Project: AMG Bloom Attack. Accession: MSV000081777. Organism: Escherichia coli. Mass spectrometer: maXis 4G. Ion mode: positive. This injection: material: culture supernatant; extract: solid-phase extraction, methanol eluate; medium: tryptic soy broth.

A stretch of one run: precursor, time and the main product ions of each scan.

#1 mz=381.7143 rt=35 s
| m/z | rel. int. |
|---|---|
| 84.079 | 97 |
| 91.054 | 125 |
| 119.048 | 106 |
| 129.102 | 250 |
| 136.076 | 999 |
| 137.079 | 85 |
| 147.044 | 81 |
| 181.098 | 110 |
| 215.140 | 178 |
| 240.135 | 109 |

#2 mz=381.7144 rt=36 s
| m/z | rel. int. |
|---|---|
| 91.053 | 125 |
| 119.049 | 114 |
| 129.102 | 275 |
| 136.076 | 999 |
| 137.078 | 99 |
| 147.044 | 94 |
| 181.098 | 169 |
| 215.141 | 228 |
| 239.151 | 91 |
| 240.136 | 114 |

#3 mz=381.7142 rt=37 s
| m/z | rel. int. |
|---|---|
| 84.081 | 125 |
| 91.054 | 115 |
| 129.101 | 246 |
| 136.075 | 999 |
| 137.078 | 126 |
| 147.044 | 69 |
| 181.097 | 170 |
| 215.139 | 165 |
| 239.152 | 120 |
| 240.136 | 106 |

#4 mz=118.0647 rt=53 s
| m/z | rel. int. |
|---|---|
| 91.052 | 46 |
| 118.065 | 999 |

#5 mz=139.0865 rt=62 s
| m/z | rel. int. |
|---|---|
| 96.066 | 92 |
| 108.069 | 119 |
| 109.075 | 506 |
| 110.083 | 65 |
| 113.103 | 48 |
| 118.035 | 62 |
| 121.076 | 544 |
| 122.078 | 39 |
| 123.069 | 51 |
| 139.088 | 999 |

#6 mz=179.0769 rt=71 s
| m/z | rel. int. |
|---|---|
| 85.082 | 804 |
| 119.073 | 633 |
| 121.990 | 633 |
| 122.037 | 804 |
| 135.101 | 609 |
| 140.004 | 658 |
| 162.050 | 779 |
| 166.095 | 731 |
| 167.041 | 633 |
| 176.038 | 999 |

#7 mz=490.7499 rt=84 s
| m/z | rel. int. |
|---|---|
| 110.071 | 122 |
| 116.070 | 148 |
| 129.103 | 104 |
| 244.131 | 75 |
| 245.130 | 75 |
| 261.124 | 59 |
| 341.187 | 57 |
| 360.690 | 999 |
| 361.192 | 406 |
| 361.692 | 120 |

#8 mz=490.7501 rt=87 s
| m/z | rel. int. |
|---|---|
| 84.080 | 44 |
| 110.071 | 118 |
| 116.070 | 132 |
| 129.102 | 107 |
| 229.156 | 47 |
| 244.131 | 43 |
| 245.131 | 46 |
| 360.691 | 999 |
| 361.191 | 390 |
| 361.693 | 90 |

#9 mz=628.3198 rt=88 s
| m/z | rel. int. |
|---|---|
| 84.081 | 14 |
| 104.053 | 69 |
| 129.102 | 20 |
| 147.112 | 31 |
| 226.155 | 16 |
| 244.167 | 174 |
| 245.171 | 25 |
| 314.119 | 34 |
| 315.203 | 18 |
| 628.319 | 999 |

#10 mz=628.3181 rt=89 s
| m/z | rel. int. |
|---|---|
| 84.080 | 32 |
| 104.052 | 121 |
| 129.103 | 57 |
| 130.086 | 25 |
| 147.114 | 75 |
| 155.082 | 22 |
| 226.155 | 25 |
| 244.167 | 241 |
| 314.119 | 59 |
| 628.319 | 999 |

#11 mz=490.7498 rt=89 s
| m/z | rel. int. |
|---|---|
| 110.071 | 143 |
| 116.071 | 161 |
| 129.102 | 101 |
| 244.132 | 47 |
| 261.127 | 47 |
| 360.691 | 999 |
| 361.193 | 363 |
| 361.693 | 59 |

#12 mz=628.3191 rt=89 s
| m/z | rel. int. |
|---|---|
| 84.081 | 27 |
| 104.052 | 138 |
| 129.103 | 60 |
| 130.086 | 33 |
| 147.114 | 66 |
| 226.157 | 29 |
| 244.167 | 230 |
| 245.169 | 34 |
| 314.119 | 62 |
| 628.319 | 999 |

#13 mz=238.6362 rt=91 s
| m/z | rel. int. |
|---|---|
| 110.071 | 113 |
| 112.087 | 200 |
| 120.082 | 198 |
| 166.086 | 146 |
| 169.108 | 167 |
| 176.114 | 87 |
| 186.135 | 157 |
| 197.130 | 138 |
| 214.129 | 999 |
| 237.120 | 87 |

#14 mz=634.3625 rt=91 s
| m/z | rel. int. |
|---|---|
| 129.102 | 280 |
| 136.076 | 164 |
| 147.077 | 214 |
| 244.131 | 999 |
| 245.133 | 127 |
| 280.097 | 125 |
| 292.170 | 99 |
| 343.201 | 131 |
| 391.240 | 234 |
| 634.363 | 964 |

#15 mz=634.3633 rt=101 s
| m/z | rel. int. |
|---|---|
| 84.080 | 57 |
| 129.102 | 229 |
| 136.075 | 81 |
| 147.076 | 104 |
| 244.131 | 999 |
| 245.134 | 103 |
| 292.167 | 76 |
| 343.200 | 112 |
| 391.239 | 195 |
| 634.364 | 888 |

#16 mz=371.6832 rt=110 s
| m/z | rel. int. |
|---|---|
| 76.039 | 117 |
| 84.079 | 96 |
| 91.054 | 128 |
| 129.101 | 94 |
| 136.076 | 999 |
| 157.109 | 97 |
| 233.131 | 126 |
| 252.139 | 139 |
| 275.150 | 94 |
| 320.176 | 94 |

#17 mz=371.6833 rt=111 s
| m/z | rel. int. |
|---|---|
| 76.037 | 76 |
| 91.052 | 70 |
| 112.086 | 64 |
| 119.049 | 75 |
| 136.076 | 999 |
| 157.108 | 79 |
| 195.119 | 95 |
| 239.107 | 60 |
| 275.155 | 104 |
| 320.173 | 118 |

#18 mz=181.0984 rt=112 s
| m/z | rel. int. |
|---|---|
| 84.044 | 71 |
| 97.064 | 63 |
| 103.051 | 86 |
| 121.065 | 205 |
| 125.069 | 220 |
| 135.087 | 86 |
| 145.066 | 95 |
| 153.097 | 188 |
| 159.971 | 166 |
| 181.099 | 999 |

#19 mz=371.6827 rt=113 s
| m/z | rel. int. |
|---|---|
| 91.053 | 86 |
| 136.076 | 999 |
| 144.080 | 135 |
| 157.109 | 134 |
| 195.119 | 86 |
| 233.129 | 81 |
| 252.143 | 91 |
| 275.156 | 99 |
| 320.172 | 119 |
| 329.027 | 106 |

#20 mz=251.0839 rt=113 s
| m/z | rel. int. |
|---|---|
| 86.098 | 124 |
| 103.052 | 118 |
| 110.070 | 483 |
| 120.080 | 999 |
| 121.073 | 165 |
| 146.099 | 424 |
| 156.077 | 377 |
| 206.114 | 147 |
| 211.140 | 141 |
| 251.084 | 516 |

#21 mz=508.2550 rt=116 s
| m/z | rel. int. |
|---|---|
| 83.059 | 48 |
| 86.095 | 117 |
| 110.071 | 603 |
| 111.074 | 44 |
| 136.076 | 75 |
| 215.139 | 65 |
| 227.116 | 172 |
| 391.212 | 91 |
| 419.208 | 143 |
| 508.257 | 999 |

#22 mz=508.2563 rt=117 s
| m/z | rel. int. |
|---|---|
| 86.096 | 63 |
| 110.071 | 450 |
| 111.073 | 31 |
| 136.076 | 39 |
| 215.141 | 49 |
| 227.115 | 174 |
| 391.214 | 95 |
| 419.205 | 133 |
| 420.210 | 37 |
| 508.256 | 999 |

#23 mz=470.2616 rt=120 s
| m/z | rel. int. |
|---|---|
| 123.090 | 55 |
| 147.077 | 97 |
| 151.087 | 57 |
| 153.139 | 100 |
| 181.134 | 355 |
| 199.091 | 93 |
| 209.129 | 101 |
| 227.086 | 129 |
| 244.131 | 999 |
| 245.132 | 120 |

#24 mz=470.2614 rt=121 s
| m/z | rel. int. |
|---|---|
| 130.051 | 44 |
| 147.076 | 86 |
| 153.139 | 48 |
| 181.134 | 300 |
| 182.137 | 51 |
| 199.091 | 54 |
| 209.130 | 82 |
| 227.086 | 100 |
| 244.131 | 999 |
| 245.134 | 69 |

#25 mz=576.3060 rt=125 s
| m/z | rel. int. |
|---|---|
| 110.071 | 302 |
| 155.093 | 247 |
| 217.120 | 377 |
| 235.120 | 207 |
| 266.127 | 320 |
| 314.174 | 999 |
| 315.176 | 161 |
| 363.180 | 187 |
| 419.724 | 342 |
| 576.304 | 424 |

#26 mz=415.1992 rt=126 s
| m/z | rel. int. |
|---|---|
| 76.038 | 56 |
| 91.054 | 107 |
| 110.071 | 60 |
| 119.049 | 85 |
| 136.076 | 999 |
| 137.078 | 98 |
| 227.114 | 335 |
| 239.105 | 114 |
| 244.143 | 164 |
| 407.206 | 90 |

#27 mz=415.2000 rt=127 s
| m/z | rel. int. |
|---|---|
| 91.054 | 82 |
| 119.049 | 99 |
| 136.076 | 999 |
| 137.078 | 92 |
| 209.103 | 58 |
| 227.116 | 282 |
| 239.105 | 81 |
| 244.143 | 117 |
| 273.147 | 56 |
| 407.208 | 98 |

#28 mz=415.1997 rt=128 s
| m/z | rel. int. |
|---|---|
| 91.054 | 91 |
| 119.049 | 78 |
| 136.076 | 999 |
| 137.077 | 103 |
| 227.116 | 261 |
| 239.105 | 125 |
| 244.142 | 132 |
| 287.142 | 46 |
| 379.212 | 50 |
| 407.206 | 125 |

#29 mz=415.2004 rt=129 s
| m/z | rel. int. |
|---|---|
| 91.054 | 71 |
| 110.071 | 78 |
| 119.049 | 57 |
| 136.076 | 999 |
| 137.079 | 51 |
| 227.116 | 216 |
| 239.106 | 89 |
| 244.143 | 103 |
| 296.149 | 53 |
| 407.207 | 109 |

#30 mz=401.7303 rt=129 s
| m/z | rel. int. |
|---|---|
| 84.080 | 460 |
| 129.102 | 201 |
| 130.050 | 143 |
| 136.075 | 244 |
| 147.077 | 339 |
| 227.104 | 177 |
| 244.131 | 999 |
| 245.134 | 125 |
| 299.210 | 265 |
| 396.263 | 117 |

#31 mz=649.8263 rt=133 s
| m/z | rel. int. |
|---|---|
| 217.120 | 418 |
| 221.104 | 249 |
| 235.119 | 160 |
| 285.103 | 185 |
| 314.173 | 999 |
| 315.176 | 178 |
| 413.165 | 154 |
| 493.242 | 271 |
| 541.768 | 145 |
| 649.826 | 753 |

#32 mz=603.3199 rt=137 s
| m/z | rel. int. |
|---|---|
| 136.076 | 141 |
| 147.076 | 140 |
| 169.134 | 97 |
| 197.129 | 87 |
| 233.130 | 72 |
| 244.131 | 718 |
| 314.174 | 80 |
| 407.197 | 115 |
| 504.251 | 86 |
| 603.321 | 999 |

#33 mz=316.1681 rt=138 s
| m/z | rel. int. |
|---|---|
| 104.053 | 170 |
| 112.086 | 117 |
| 183.125 | 110 |
| 188.095 | 182 |
| 200.152 | 143 |
| 201.125 | 188 |
| 213.088 | 90 |
| 229.156 | 328 |
| 272.137 | 999 |
| 273.140 | 100 |

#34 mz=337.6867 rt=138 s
| m/z | rel. int. |
|---|---|
| 130.050 | 149 |
| 136.076 | 136 |
| 143.118 | 707 |
| 147.076 | 199 |
| 171.114 | 162 |
| 227.105 | 137 |
| 233.130 | 213 |
| 244.131 | 999 |
| 245.133 | 95 |
| 261.125 | 161 |

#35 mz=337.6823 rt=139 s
| m/z | rel. int. |
|---|---|
| 130.050 | 166 |
| 136.076 | 128 |
| 143.118 | 714 |
| 147.077 | 218 |
| 171.114 | 156 |
| 227.104 | 132 |
| 233.130 | 220 |
| 244.131 | 999 |
| 245.133 | 95 |
| 261.125 | 159 |

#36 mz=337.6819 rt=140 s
| m/z | rel. int. |
|---|---|
| 130.050 | 165 |
| 136.075 | 134 |
| 143.118 | 761 |
| 147.076 | 224 |
| 171.114 | 161 |
| 227.105 | 121 |
| 233.130 | 192 |
| 244.131 | 999 |
| 245.133 | 85 |
| 261.125 | 155 |

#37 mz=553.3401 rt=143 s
| m/z | rel. int. |
|---|---|
| 130.050 | 69 |
| 136.076 | 49 |
| 147.077 | 180 |
| 183.150 | 123 |
| 211.145 | 145 |
| 244.131 | 999 |
| 245.118 | 236 |
| 310.216 | 64 |
| 343.201 | 62 |
| 553.341 | 611 |

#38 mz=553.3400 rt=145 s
| m/z | rel. int. |
|---|---|
| 86.096 | 97 |
| 120.080 | 129 |
| 130.050 | 67 |
| 136.075 | 125 |
| 147.077 | 210 |
| 183.150 | 155 |
| 211.146 | 137 |
| 244.131 | 999 |
| 245.116 | 520 |
| 553.341 | 623 |

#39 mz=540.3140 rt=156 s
| m/z | rel. int. |
|---|---|
| 86.095 | 216 |
| 141.103 | 92 |
| 155.118 | 143 |
| 183.149 | 161 |
| 200.140 | 624 |
| 211.144 | 103 |
| 215.140 | 999 |
| 216.144 | 100 |
| 228.135 | 165 |
| 417.745 | 87 |

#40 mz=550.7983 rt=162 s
| m/z | rel. int. |
|---|---|
| 136.075 | 280 |
| 155.082 | 186 |
| 217.135 | 152 |
| 230.115 | 999 |
| 231.118 | 105 |
| 235.146 | 164 |
| 245.130 | 85 |
| 263.141 | 93 |
| 337.227 | 128 |
| 365.222 | 183 |

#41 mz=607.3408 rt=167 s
| m/z | rel. int. |
|---|---|
| 136.075 | 164 |
| 155.082 | 132 |
| 183.151 | 105 |
| 185.166 | 120 |
| 213.159 | 104 |
| 217.135 | 97 |
| 230.115 | 999 |
| 231.116 | 103 |
| 287.153 | 95 |
| 365.222 | 124 |

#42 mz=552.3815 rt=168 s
| m/z | rel. int. |
|---|---|
| 86.095 | 185 |
| 183.150 | 245 |
| 211.146 | 380 |
| 229.156 | 999 |
| 230.114 | 123 |
| 230.160 | 130 |
| 324.231 | 286 |
| 342.243 | 125 |
| 439.296 | 75 |
| 552.382 | 793 |

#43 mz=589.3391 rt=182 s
| m/z | rel. int. |
|---|---|
| 151.050 | 344 |
| 163.050 | 202 |
| 184.077 | 340 |
| 219.114 | 198 |
| 229.157 | 307 |
| 236.141 | 301 |
| 264.136 | 192 |
| 319.148 | 156 |
| 326.211 | 999 |
| 327.213 | 145 |

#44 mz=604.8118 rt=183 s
| m/z | rel. int. |
|---|---|
| 86.095 | 213 |
| 155.082 | 211 |
| 180.103 | 244 |
| 229.156 | 340 |
| 230.115 | 999 |
| 231.118 | 150 |
| 315.171 | 163 |
| 343.169 | 482 |
| 365.219 | 248 |
| 602.364 | 187 |

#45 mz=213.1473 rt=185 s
| m/z | rel. int. |
|---|---|
| 84.956 | 18 |
| 86.095 | 29 |
| 98.059 | 20 |
| 114.090 | 23 |
| 134.007 | 17 |
| 141.137 | 21 |
| 171.106 | 22 |
| 187.059 | 19 |
| 189.067 | 26 |
| 213.147 | 999 |

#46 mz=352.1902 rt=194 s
| m/z | rel. int. |
|---|---|
| 84.043 | 58 |
| 123.054 | 141 |
| 179.118 | 521 |
| 194.117 | 152 |
| 207.112 | 44 |
| 235.109 | 999 |
| 236.112 | 97 |
| 352.190 | 300 |

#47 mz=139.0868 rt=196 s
| m/z | rel. int. |
|---|---|
| 80.050 | 76 |
| 109.075 | 174 |
| 111.065 | 46 |
| 121.076 | 503 |
| 139.088 | 999 |

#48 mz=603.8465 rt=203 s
| m/z | rel. int. |
|---|---|
| 120.080 | 226 |
| 136.076 | 474 |
| 154.123 | 467 |
| 182.120 | 237 |
| 230.115 | 840 |
| 342.187 | 254 |
| 344.184 | 999 |
| 455.272 | 240 |
| 583.334 | 452 |
| 584.328 | 244 |

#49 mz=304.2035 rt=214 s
| m/z | rel. int. |
|---|---|
| 165.093 | 85 |
| 176.086 | 115 |
| 178.101 | 91 |
| 186.083 | 85 |
| 204.091 | 106 |
| 204.147 | 79 |
| 248.145 | 152 |
| 260.110 | 79 |
| 299.134 | 100 |
| 304.203 | 999 |

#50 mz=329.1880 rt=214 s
| m/z | rel. int. |
|---|---|
| 94.027 | 60 |
| 148.076 | 999 |
| 149.078 | 101 |
| 163.009 | 46 |
| 200.949 | 52 |
| 208.097 | 903 |
| 209.099 | 269 |
| 304.686 | 44 |
| 305.047 | 59 |
| 329.190 | 881 |

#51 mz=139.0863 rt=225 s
| m/z | rel. int. |
|---|---|
| 109.076 | 111 |
| 111.060 | 102 |
| 120.048 | 99 |
| 121.074 | 262 |
| 122.086 | 77 |
| 139.084 | 999 |

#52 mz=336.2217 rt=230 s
| m/z | rel. int. |
|---|---|
| 86.096 | 106 |
| 123.045 | 170 |
| 136.075 | 356 |
| 144.106 | 113 |
| 165.052 | 223 |
| 182.082 | 999 |
| 183.090 | 133 |
| 213.112 | 96 |
| 244.131 | 119 |
| 331.115 | 142 |

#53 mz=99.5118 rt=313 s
| m/z | rel. int. |
|---|---|
| 78.999 | 158 |
| 87.006 | 134 |
| 88.002 | 148 |
| 96.009 | 148 |
| 97.008 | 999 |
| 97.068 | 91 |
| 98.008 | 163 |

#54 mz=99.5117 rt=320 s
| m/z | rel. int. |
|---|---|
| 87.992 | 132 |
| 88.024 | 245 |
| 90.935 | 94 |
| 97.009 | 999 |
| 97.027 | 372 |

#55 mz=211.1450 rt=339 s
| m/z | rel. int. |
|---|---|
| 87.080 | 55 |
| 97.063 | 47 |
| 98.059 | 140 |
| 113.035 | 49 |
| 114.060 | 47 |
| 114.091 | 84 |
| 138.125 | 101 |
| 155.152 | 61 |
| 183.155 | 53 |
| 211.147 | 999 |

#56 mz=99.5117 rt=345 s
| m/z | rel. int. |
|---|---|
| 88.005 | 251 |
| 97.009 | 999 |
| 97.108 | 107 |

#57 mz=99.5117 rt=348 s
| m/z | rel. int. |
|---|---|
| 88.001 | 98 |
| 89.000 | 101 |
| 96.013 | 118 |
| 97.010 | 999 |

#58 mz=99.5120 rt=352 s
| m/z | rel. int. |
|---|---|
| 89.001 | 84 |
| 97.009 | 999 |
| 98.004 | 112 |

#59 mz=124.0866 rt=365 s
| m/z | rel. int. |
|---|---|
| 79.053 | 97 |
| 84.960 | 100 |
| 107.064 | 75 |
| 114.947 | 79 |
| 115.965 | 72 |
| 124.088 | 999 |

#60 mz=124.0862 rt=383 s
| m/z | rel. int. |
|---|---|
| 106.074 | 67 |
| 124.088 | 999 |

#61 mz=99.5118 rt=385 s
| m/z | rel. int. |
|---|---|
| 88.002 | 999 |
| 88.504 | 161 |
| 89.499 | 193 |
| 97.009 | 702 |
| 97.512 | 193 |
| 99.509 | 103 |

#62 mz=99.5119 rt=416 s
| m/z | rel. int. |
|---|---|
| 74.935 | 46 |
| 88.002 | 188 |
| 97.008 | 999 |
| 98.009 | 65 |

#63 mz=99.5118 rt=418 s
| m/z | rel. int. |
|---|---|
| 79.000 | 137 |
| 86.996 | 142 |
| 88.004 | 754 |
| 88.023 | 98 |
| 89.002 | 118 |
| 97.007 | 999 |
| 98.005 | 171 |

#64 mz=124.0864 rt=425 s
| m/z | rel. int. |
|---|---|
| 115.964 | 96 |
| 124.084 | 999 |

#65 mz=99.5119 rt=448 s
| m/z | rel. int. |
|---|---|
| 88.005 | 186 |
| 97.010 | 999 |
| 98.006 | 74 |
| 99.514 | 57 |

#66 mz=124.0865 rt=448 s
| m/z | rel. int. |
|---|---|
| 83.059 | 47 |
| 97.042 | 36 |
| 116.970 | 158 |
| 124.085 | 999 |

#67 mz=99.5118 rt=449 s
| m/z | rel. int. |
|---|---|
| 83.997 | 94 |
| 88.002 | 100 |
| 97.009 | 999 |
| 98.007 | 61 |

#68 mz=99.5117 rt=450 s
| m/z | rel. int. |
|---|---|
| 87.999 | 481 |
| 89.002 | 134 |
| 92.945 | 102 |
| 94.941 | 51 |
| 97.009 | 999 |
| 97.099 | 120 |
| 98.011 | 199 |

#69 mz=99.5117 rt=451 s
| m/z | rel. int. |
|---|---|
| 83.995 | 274 |
| 85.044 | 428 |
| 87.966 | 380 |
| 88.007 | 547 |
| 89.002 | 297 |
| 96.006 | 428 |
| 96.962 | 369 |
| 97.006 | 999 |

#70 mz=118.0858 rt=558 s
| m/z | rel. int. |
|---|---|
| 76.935 | 78 |
| 118.084 | 999 |

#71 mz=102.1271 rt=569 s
| m/z | rel. int. |
|---|---|
| 101.069 | 165 |
| 102.090 | 121 |
| 102.127 | 999 |

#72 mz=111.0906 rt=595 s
| m/z | rel. int. |
|---|---|
| 97.006 | 178 |
| 106.014 | 384 |
| 107.010 | 149 |
| 111.090 | 999 |

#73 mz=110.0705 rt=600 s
| m/z | rel. int. |
|---|---|
| 88.004 | 52 |
| 110.071 | 999 |

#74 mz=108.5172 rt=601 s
| m/z | rel. int. |
|---|---|
| 86.005 | 161 |
| 87.003 | 969 |
| 88.005 | 513 |
| 89.003 | 130 |
| 95.007 | 343 |
| 96.009 | 708 |
| 97.008 | 999 |
| 105.015 | 269 |
| 106.015 | 400 |
| 107.012 | 143 |

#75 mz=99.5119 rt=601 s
| m/z | rel. int. |
|---|---|
| 78.999 | 87 |
| 87.005 | 56 |
| 88.004 | 375 |
| 97.009 | 999 |
| 98.007 | 96 |

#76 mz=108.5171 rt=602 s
| m/z | rel. int. |
|---|---|
| 77.998 | 110 |
| 86.006 | 86 |
| 87.003 | 625 |
| 88.004 | 69 |
| 95.013 | 194 |
| 96.010 | 999 |
| 97.008 | 445 |
| 98.014 | 93 |
| 98.947 | 61 |
| 106.015 | 117 |

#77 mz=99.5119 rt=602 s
| m/z | rel. int. |
|---|---|
| 74.938 | 43 |
| 78.998 | 54 |
| 87.003 | 163 |
| 88.003 | 460 |
| 89.000 | 139 |
| 96.009 | 55 |
| 97.009 | 999 |
| 98.007 | 259 |

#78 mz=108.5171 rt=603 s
| m/z | rel. int. |
|---|---|
| 78.000 | 71 |
| 86.006 | 203 |
| 87.003 | 999 |
| 95.011 | 51 |
| 96.008 | 795 |
| 97.010 | 102 |
| 98.011 | 63 |
| 99.949 | 48 |
| 105.015 | 115 |
| 106.014 | 127 |

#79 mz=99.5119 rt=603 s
| m/z | rel. int. |
|---|---|
| 77.997 | 59 |
| 79.000 | 41 |
| 82.995 | 41 |
| 87.003 | 452 |
| 88.004 | 476 |
| 92.947 | 46 |
| 96.009 | 129 |
| 97.009 | 999 |
| 98.009 | 124 |

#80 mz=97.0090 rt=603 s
| m/z | rel. int. |
|---|---|
| 86.004 | 90 |
| 87.004 | 999 |
| 95.011 | 80 |
| 97.012 | 137 |

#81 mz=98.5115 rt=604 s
| m/z | rel. int. |
|---|---|
| 77.999 | 92 |
| 86.006 | 108 |
| 87.003 | 999 |
| 88.004 | 73 |
| 96.009 | 747 |
| 97.009 | 225 |

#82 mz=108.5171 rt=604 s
| m/z | rel. int. |
|---|---|
| 77.999 | 82 |
| 86.006 | 157 |
| 87.004 | 999 |
| 95.011 | 163 |
| 96.009 | 723 |
| 98.016 | 132 |
| 99.010 | 97 |
| 99.945 | 59 |
| 104.017 | 44 |
| 105.014 | 100 |

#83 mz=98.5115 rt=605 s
| m/z | rel. int. |
|---|---|
| 77.997 | 67 |
| 86.006 | 122 |
| 87.003 | 999 |
| 96.009 | 918 |
| 97.007 | 62 |

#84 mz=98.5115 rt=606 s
| m/z | rel. int. |
|---|---|
| 87.003 | 789 |
| 90.947 | 57 |
| 95.012 | 65 |
| 96.009 | 999 |

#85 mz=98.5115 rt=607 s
| m/z | rel. int. |
|---|---|
| 77.997 | 70 |
| 86.007 | 40 |
| 87.003 | 983 |
| 90.948 | 55 |
| 95.010 | 65 |
| 96.008 | 999 |
| 97.009 | 58 |

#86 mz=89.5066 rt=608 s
| m/z | rel. int. |
|---|---|
| 78.000 | 47 |
| 86.006 | 70 |
| 87.004 | 999 |

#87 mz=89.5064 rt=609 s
| m/z | rel. int. |
|---|---|
| 77.998 | 97 |
| 86.007 | 83 |
| 87.003 | 999 |

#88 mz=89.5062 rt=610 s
| m/z | rel. int. |
|---|---|
| 77.998 | 103 |
| 86.005 | 74 |
| 87.003 | 999 |

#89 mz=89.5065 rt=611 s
| m/z | rel. int. |
|---|---|
| 77.998 | 43 |
| 86.006 | 68 |
| 87.003 | 999 |

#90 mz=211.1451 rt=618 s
| m/z | rel. int. |
|---|---|
| 84.958 | 93 |
| 86.095 | 138 |
| 138.127 | 114 |
| 154.066 | 93 |
| 159.970 | 86 |
| 162.005 | 102 |
| 168.041 | 72 |
| 168.079 | 72 |
| 183.153 | 284 |
| 211.147 | 999 |

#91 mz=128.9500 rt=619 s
| m/z | rel. int. |
|---|---|
| 84.080 | 164 |
| 86.963 | 186 |
| 88.967 | 180 |
| 89.939 | 153 |
| 90.947 | 131 |
| 99.932 | 136 |
| 105.939 | 169 |
| 114.951 | 147 |
| 115.951 | 142 |
| 128.948 | 999 |

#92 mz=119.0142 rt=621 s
| m/z | rel. int. |
|---|---|
| 76.931 | 999 |
| 77.927 | 523 |
| 88.009 | 571 |
| 89.961 | 761 |
| 90.906 | 476 |
| 90.946 | 619 |
| 97.950 | 785 |
| 98.946 | 476 |
| 111.970 | 761 |
| 113.962 | 999 |

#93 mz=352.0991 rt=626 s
| m/z | rel. int. |
|---|---|
| 151.083 | 190 |
| 194.967 | 190 |
| 229.018 | 199 |
| 238.235 | 398 |
| 261.022 | 225 |
| 287.055 | 199 |
| 311.074 | 251 |
| 328.088 | 186 |
| 329.080 | 999 |
| 330.080 | 260 |

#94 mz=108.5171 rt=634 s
| m/z | rel. int. |
|---|---|
| 78.000 | 119 |
| 83.997 | 73 |
| 86.011 | 65 |
| 87.004 | 782 |
| 95.011 | 176 |
| 96.009 | 999 |
| 98.014 | 115 |
| 99.010 | 93 |
| 100.943 | 59 |
| 105.014 | 226 |

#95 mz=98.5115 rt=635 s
| m/z | rel. int. |
|---|---|
| 86.003 | 119 |
| 86.988 | 84 |
| 87.003 | 315 |
| 88.950 | 49 |
| 90.947 | 73 |
| 96.008 | 999 |
| 97.010 | 138 |

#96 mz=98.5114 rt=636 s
| m/z | rel. int. |
|---|---|
| 87.003 | 876 |
| 90.946 | 72 |
| 96.008 | 999 |

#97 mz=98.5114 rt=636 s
| m/z | rel. int. |
|---|---|
| 77.997 | 160 |
| 86.005 | 62 |
| 87.004 | 999 |
| 87.096 | 81 |
| 95.013 | 93 |
| 96.009 | 775 |

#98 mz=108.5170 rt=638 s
| m/z | rel. int. |
|---|---|
| 77.998 | 188 |
| 84.003 | 75 |
| 85.008 | 75 |
| 86.009 | 269 |
| 87.003 | 625 |
| 88.954 | 54 |
| 95.011 | 85 |
| 96.008 | 999 |
| 98.009 | 93 |
| 99.945 | 59 |

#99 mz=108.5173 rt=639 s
| m/z | rel. int. |
|---|---|
| 86.006 | 301 |
| 86.085 | 162 |
| 87.004 | 999 |
| 89.999 | 77 |
| 95.008 | 129 |
| 96.008 | 536 |
| 98.015 | 195 |
| 99.947 | 99 |
| 105.014 | 209 |
| 106.015 | 121 |

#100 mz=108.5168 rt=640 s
| m/z | rel. int. |
|---|---|
| 78.001 | 127 |
| 86.007 | 60 |
| 87.003 | 999 |
| 93.080 | 62 |
| 96.010 | 866 |
| 96.998 | 50 |
| 103.017 | 71 |
| 104.013 | 71 |
| 104.998 | 56 |
| 105.016 | 304 |

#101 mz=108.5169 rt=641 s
| m/z | rel. int. |
|---|---|
| 78.001 | 55 |
| 81.033 | 87 |
| 86.006 | 75 |
| 87.003 | 999 |
| 95.012 | 153 |
| 96.010 | 656 |
| 97.009 | 50 |
| 99.014 | 48 |
| 99.950 | 78 |
| 105.017 | 201 |

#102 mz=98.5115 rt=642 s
| m/z | rel. int. |
|---|---|
| 79.017 | 107 |
| 87.003 | 999 |
| 87.108 | 115 |
| 90.944 | 151 |
| 96.007 | 781 |
| 97.007 | 155 |

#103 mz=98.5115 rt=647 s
| m/z | rel. int. |
|---|---|
| 87.003 | 999 |
| 90.945 | 84 |
| 95.009 | 125 |
| 96.005 | 323 |

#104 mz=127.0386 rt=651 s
| m/z | rel. int. |
|---|---|
| 82.065 | 73 |
| 84.087 | 157 |
| 84.959 | 852 |
| 99.043 | 103 |
| 105.019 | 147 |
| 107.956 | 162 |
| 109.031 | 186 |
| 109.075 | 122 |
| 115.941 | 93 |
| 127.037 | 999 |

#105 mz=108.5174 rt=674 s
| m/z | rel. int. |
|---|---|
| 77.001 | 130 |
| 77.999 | 113 |
| 87.003 | 999 |
| 87.023 | 106 |
| 87.038 | 74 |
| 90.898 | 74 |
| 96.007 | 285 |
| 97.022 | 172 |
| 103.993 | 109 |
| 105.009 | 91 |

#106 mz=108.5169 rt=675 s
| m/z | rel. int. |
|---|---|
| 77.002 | 162 |
| 77.997 | 77 |
| 87.003 | 873 |
| 87.047 | 108 |
| 90.903 | 175 |
| 90.949 | 72 |
| 96.009 | 999 |
| 105.013 | 103 |

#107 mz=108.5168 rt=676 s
| m/z | rel. int. |
|---|---|
| 77.998 | 83 |
| 87.004 | 999 |
| 88.007 | 119 |
| 95.010 | 123 |
| 96.009 | 818 |
| 99.943 | 54 |
| 105.014 | 322 |

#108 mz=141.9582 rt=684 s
| m/z | rel. int. |
|---|---|
| 90.950 | 999 |
| 99.949 | 488 |
| 102.949 | 355 |
| 108.956 | 378 |
| 112.969 | 466 |
| 113.964 | 977 |
| 114.962 | 511 |
| 118.944 | 466 |
| 119.960 | 422 |

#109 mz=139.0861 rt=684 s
| m/z | rel. int. |
|---|---|
| 109.058 | 48 |
| 109.079 | 106 |
| 111.963 | 68 |
| 116.969 | 65 |
| 121.076 | 308 |
| 135.957 | 75 |
| 139.088 | 999 |

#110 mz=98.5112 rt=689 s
| m/z | rel. int. |
|---|---|
| 78.001 | 106 |
| 87.002 | 965 |
| 90.931 | 47 |
| 96.008 | 999 |
| 97.011 | 213 |

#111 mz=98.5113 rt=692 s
| m/z | rel. int. |
|---|---|
| 77.998 | 87 |
| 79.000 | 104 |
| 86.006 | 149 |
| 87.004 | 999 |
| 96.010 | 379 |
| 97.010 | 89 |

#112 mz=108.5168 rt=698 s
| m/z | rel. int. |
|---|---|
| 86.004 | 162 |
| 86.958 | 83 |
| 87.003 | 999 |
| 96.010 | 484 |
| 97.007 | 135 |
| 101.011 | 66 |
| 105.012 | 69 |
| 106.015 | 146 |
| 106.035 | 99 |
| 106.938 | 66 |

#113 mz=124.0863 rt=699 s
| m/z | rel. int. |
|---|---|
| 85.040 | 34 |
| 96.063 | 65 |
| 105.043 | 52 |
| 106.080 | 62 |
| 107.047 | 71 |
| 108.959 | 32 |
| 115.960 | 47 |
| 117.958 | 39 |
| 122.021 | 88 |
| 124.085 | 999 |

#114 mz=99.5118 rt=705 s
| m/z | rel. int. |
|---|---|
| 74.937 | 77 |
| 87.001 | 431 |
| 88.003 | 213 |
| 88.999 | 149 |
| 96.007 | 171 |
| 97.008 | 999 |
| 98.002 | 158 |

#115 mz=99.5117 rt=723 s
| m/z | rel. int. |
|---|---|
| 88.003 | 427 |
| 93.002 | 71 |
| 97.009 | 999 |
| 98.007 | 225 |

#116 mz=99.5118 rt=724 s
| m/z | rel. int. |
|---|---|
| 74.936 | 74 |
| 77.998 | 137 |
| 78.994 | 227 |
| 84.957 | 119 |
| 88.004 | 999 |
| 92.930 | 89 |
| 92.950 | 100 |
| 94.000 | 134 |
| 96.007 | 126 |
| 97.010 | 617 |

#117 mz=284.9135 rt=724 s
| m/z | rel. int. |
|---|---|
| 194.873 | 177 |
| 210.883 | 400 |
| 228.893 | 517 |
| 230.876 | 195 |
| 240.879 | 177 |
| 243.882 | 184 |
| 246.906 | 188 |
| 261.895 | 999 |
| 279.909 | 535 |
| 281.903 | 191 |

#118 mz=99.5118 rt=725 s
| m/z | rel. int. |
|---|---|
| 74.937 | 49 |
| 78.996 | 55 |
| 87.983 | 60 |
| 88.002 | 258 |
| 88.998 | 66 |
| 96.009 | 47 |
| 97.009 | 999 |
| 97.996 | 66 |
